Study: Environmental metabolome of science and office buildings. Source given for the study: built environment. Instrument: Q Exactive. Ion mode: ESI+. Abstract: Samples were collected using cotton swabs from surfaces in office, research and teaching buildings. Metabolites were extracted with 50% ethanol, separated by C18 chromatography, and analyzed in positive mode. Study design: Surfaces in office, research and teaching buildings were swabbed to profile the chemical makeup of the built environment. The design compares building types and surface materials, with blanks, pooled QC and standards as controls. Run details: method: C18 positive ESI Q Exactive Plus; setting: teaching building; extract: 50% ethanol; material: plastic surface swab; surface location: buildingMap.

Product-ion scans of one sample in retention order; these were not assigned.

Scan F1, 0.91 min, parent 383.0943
- 185.0419 [235]
- 220.0707 [37]
- 221.0420 [171]
- 221.0769 [66]
- 259.0255 [18]
- 383.0918 [999]

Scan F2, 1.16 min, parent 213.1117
- 91.0541 [293]
- 95.0854 [227]
- 107.0854 [391]
- 135.0803 [364]
- 149.0959 [358]
- 149.9402 [477]
- 151.0753 [296]
- 153.0907 [571]
- 155.0701 [284]
- 167.0699 [321]
- 169.0857 [648]
- 177.0907 [366]
- 195.1014 [933]
- 213.1095 [999]

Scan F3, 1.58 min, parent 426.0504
- 139.0386 [85]
- 140.0684 [111]
- 223.9761 [129]
- 237.9555 [301]
- 241.9867 [142]
- 246.9922 [679]
- 247.9957 [63]
- 265.0024 [172]
- 314.9958 [97]
- 334.0130 [74]
- 343.9972 [999]
- 344.9996 [128]
- 385.0241 [113]
- 403.0349 [134]

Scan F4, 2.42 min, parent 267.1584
- 99.0440 [184]
- 109.0646 [89]
- 123.0803 [86]
- 125.0596 [102]
- 149.0960 [82]
- 167.1066 [106]
- 189.1273 [109]
- 191.1065 [127]
- 207.1374 [92]
- 209.1170 [365]
- 231.1375 [121]
- 249.1115 [126]
- 249.1485 [294]
- 267.1567 [999]

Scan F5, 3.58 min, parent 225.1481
- 71.0491 [187]
- 95.0491 [198]
- 99.0440 [397]
- 107.0854 [146]
- 109.0647 [140]
- 121.1010 [151]
- 123.0803 [178]
- 137.0960 [298]
- 149.0960 [264]
- 165.1273 [166]
- 167.1065 [134]
- 189.1273 [197]
- 207.1378 [999]
- 225.1465 [850]

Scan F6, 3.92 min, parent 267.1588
- 93.0698 [134]
- 95.0855 [151]
- 99.0440 [269]
- 107.0854 [145]
- 109.0646 [151]
- 121.1010 [129]
- 123.0804 [166]
- 167.1065 [142]
- 189.1273 [140]
- 191.1066 [173]
- 209.1170 [335]
- 231.1378 [236]
- 249.1480 [357]
- 267.1571 [999]

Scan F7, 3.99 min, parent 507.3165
- 95.0491 [6]
- 99.0440 [8]
- 107.0857 [8]
- 109.0649 [8]
- 111.0804 [6]
- 125.0959 [8]
- 137.0597 [7]
- 165.0905 [7]
- 181.0494 [8]
- 251.1259 [7]
- 307.1492 [6]
- 351.1767 [8]
- 489.2413 [18]
- 507.3133 [999]

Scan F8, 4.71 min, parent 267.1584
- 81.0699 [116]
- 95.0854 [124]
- 99.0440 [212]
- 107.0855 [118]
- 111.0439 [245]
- 121.1011 [125]
- 123.0802 [123]
- 191.1064 [136]
- 207.1376 [117]
- 209.1171 [421]
- 231.1377 [220]
- 249.1479 [347]
- 249.1843 [111]
- 267.1569 [999]

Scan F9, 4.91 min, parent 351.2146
- 81.0698 [38]
- 91.0541 [42]
- 93.0699 [44]
- 95.0855 [59]
- 99.0440 [74]
- 107.0856 [51]
- 109.0647 [52]
- 121.1010 [35]
- 123.0801 [47]
- 125.0960 [47]
- 135.0804 [36]
- 315.1951 [41]
- 333.2051 [84]
- 351.2138 [999]

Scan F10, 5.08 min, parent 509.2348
- 59.0494 [95]
- 71.0492 [54]
- 81.0699 [56]
- 89.0597 [49]
- 93.0699 [64]
- 95.0856 [61]
- 99.0441 [84]
- 107.0855 [81]
- 109.0648 [58]
- 123.0803 [62]
- 125.0960 [106]
- 163.1113 [51]
- 435.2733 [69]
- 509.2372 [999]

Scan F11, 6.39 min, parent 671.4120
- 81.0699 [725]
- 83.0855 [540]
- 95.0855 [883]
- 97.1011 [641]
- 107.0854 [999]
- 109.1011 [706]
- 121.1011 [584]
- 125.0960 [971]
- 133.1011 [543]
- 163.1113 [560]
- 189.1122 [628]
- 227.1258 [704]
- 465.2983 [652]
- 509.3255 [583]

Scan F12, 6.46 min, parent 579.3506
- 67.0543 [51]
- 81.0698 [73]
- 83.0854 [43]
- 93.0699 [50]
- 95.0854 [81]
- 97.1011 [54]
- 107.0854 [78]
- 109.1012 [67]
- 125.0960 [91]
- 133.1009 [41]
- 189.1122 [42]
- 227.1269 [66]
- 335.2177 [55]
- 579.3500 [999]

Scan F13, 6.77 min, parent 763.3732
- 125.0959 [53]
- 146.9816 [147]
- 189.1118 [41]
- 221.0547 [57]
- 227.1271 [74]
- 321.1430 [190]
- 365.1353 [98]
- 421.2319 [999]
- 422.2354 [115]

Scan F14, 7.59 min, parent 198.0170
- 74.9374 [59]
- 81.0699 [44]
- 91.0542 [220]
- 95.0854 [49]
- 115.9640 [999]
- 133.9745 [603]
- 151.0388 [60]
- 156.9905 [435]
- 158.1537 [43]

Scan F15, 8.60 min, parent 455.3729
- 55.0545 [612]
- 57.0701 [719]
- 67.0543 [342]
- 69.0699 [346]
- 71.0855 [617]
- 79.0543 [283]
- 81.0698 [610]
- 83.0855 [614]
- 85.1011 [414]
- 95.0855 [688]
- 97.1011 [999]
- 107.0854 [354]
- 109.1011 [398]
- 125.0960 [830]

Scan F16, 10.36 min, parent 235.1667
- 97.0760 [169]
- 109.0760 [163]
- 110.0713 [190]
- 111.0915 [208]
- 112.0869 [243]
- 122.0714 [177]
- 124.0869 [245]
- 136.0867 [183]
- 149.0818 [195]
- 151.0976 [202]
- 177.1125 [205]
- 190.1085 [198]
- 218.1399 [184]
- 235.1684 [999]

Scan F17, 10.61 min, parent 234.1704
- 97.0761 [536]
- 109.0760 [562]
- 110.0713 [683]
- 111.0916 [635]
- 112.0870 [792]
- 124.0868 [492]
- 136.0867 [619]
- 150.1025 [657]
- 151.0968 [647]
- 175.0975 [639]
- 188.0929 [539]
- 191.1294 [544]
- 192.1241 [790]
- 234.1719 [999]

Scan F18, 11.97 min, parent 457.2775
- 59.0605 [22]
- 64.9775 [12]
- 184.8882 [24]
- 457.2771 [999]

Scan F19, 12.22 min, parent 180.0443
- 56.9651 [834]
- 97.9913 [460]
- 98.9610 [68]
- 111.9683 [160]
- 113.9636 [228]
- 116.0018 [261]
- 116.9718 [999]
- 129.9788 [73]
- 131.9742 [115]
- 139.0178 [83]
- 139.9878 [745]
- 148.9618 [51]
- 154.9899 [52]
- 157.9736 [58]

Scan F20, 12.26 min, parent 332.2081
- 149.0596 [999]
- 228.8752 [241]
- 246.8841 [391]
- 253.8795 [244]
- 264.8722 [180]
- 267.8718 [307]
- 268.8703 [532]
- 282.8831 [174]
- 285.8830 [288]
- 286.8844 [449]
- 291.8599 [251]
- 308.8677 [238]
- 308.8993 [212]
- 309.8697 [460]

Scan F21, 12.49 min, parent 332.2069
- 149.0595 [999]
- 228.8736 [191]
- 246.8842 [317]
- 253.8804 [470]
- 254.8875 [125]
- 264.8719 [333]
- 267.8739 [213]
- 268.8686 [442]
- 281.8749 [153]
- 282.8830 [186]
- 285.8836 [188]
- 286.8800 [443]
- 308.8996 [211]
- 309.8678 [214]
